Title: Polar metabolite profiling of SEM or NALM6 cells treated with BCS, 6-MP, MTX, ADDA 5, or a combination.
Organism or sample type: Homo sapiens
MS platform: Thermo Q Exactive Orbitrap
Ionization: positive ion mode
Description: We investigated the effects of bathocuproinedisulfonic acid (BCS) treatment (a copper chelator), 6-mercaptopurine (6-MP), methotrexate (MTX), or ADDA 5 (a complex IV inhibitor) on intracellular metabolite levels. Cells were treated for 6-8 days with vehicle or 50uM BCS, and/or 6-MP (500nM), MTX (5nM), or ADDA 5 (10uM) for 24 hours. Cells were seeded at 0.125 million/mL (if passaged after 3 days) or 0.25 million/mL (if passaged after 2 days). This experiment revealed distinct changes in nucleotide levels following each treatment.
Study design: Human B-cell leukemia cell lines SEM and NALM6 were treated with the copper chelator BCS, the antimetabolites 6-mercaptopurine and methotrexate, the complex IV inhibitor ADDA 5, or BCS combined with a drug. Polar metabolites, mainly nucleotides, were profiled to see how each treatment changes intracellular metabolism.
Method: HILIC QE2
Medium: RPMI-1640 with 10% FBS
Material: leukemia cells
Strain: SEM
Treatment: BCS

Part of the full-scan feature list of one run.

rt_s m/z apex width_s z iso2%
519 385.134 2.6e5 9 - -
519 129.029 2.4e5 7 - -
519 106.086 2.4e5 29 - -
519 365.118 2.4e5 37 - -
519 432.124 2.3e5 18 - -
519 531.156 2.0e5 22 - -
519 364.134 1.8e5 10 - -
519 240.107 1.5e5 18 - -
520 143.045 1.2e6 10 - -
520 213.098 9.5e5 26 - -
520 412.116 8.3e5 7 - -
520 122.084 7.3e5 7 - -
520 149.034 6.7e5 10 - -
520 170.045 6.6e5 10 - -
520 204.063 6.3e5 9 - -
520 197.044 3.9e5 19 - -
520 146.165 3.5e5 51 - -
520 176.092 3.3e5 10 - -
520 85.039 3.1e5 9 - -
520 218.113 2.9e5 21 - -
520 150.128 2.5e5 130 - -
520 161.092 2.0e5 9 - -
520 138.066 1.9e5 16 - -
520 151.086 1.9e5 26 - -
520 184.108 1.9e5 18 - -
520 451.119 1.7e5 56 - -
520 117.102 1.5e5 25 - -
522 255.058 8.7e5 12 - -
522 113.034 6.1e5 21 - -
522 301.102 4.8e5 38 - -
522 124.073 3.6e5 10 - -
522 194.085 2.8e5 85 - -
522 179.045 2.2e5 10 - -
522 337.087 2.0e5 9 - -
522 151.050 1.9e5 18 - -
522 221.077 1.8e5 13 - -
522 433.330 1.8e5 31 - -
523 322.124 6.6e5 12 - -
523 314.107 3.9e5 21 - -
523 310.124 3.1e5 10 - -
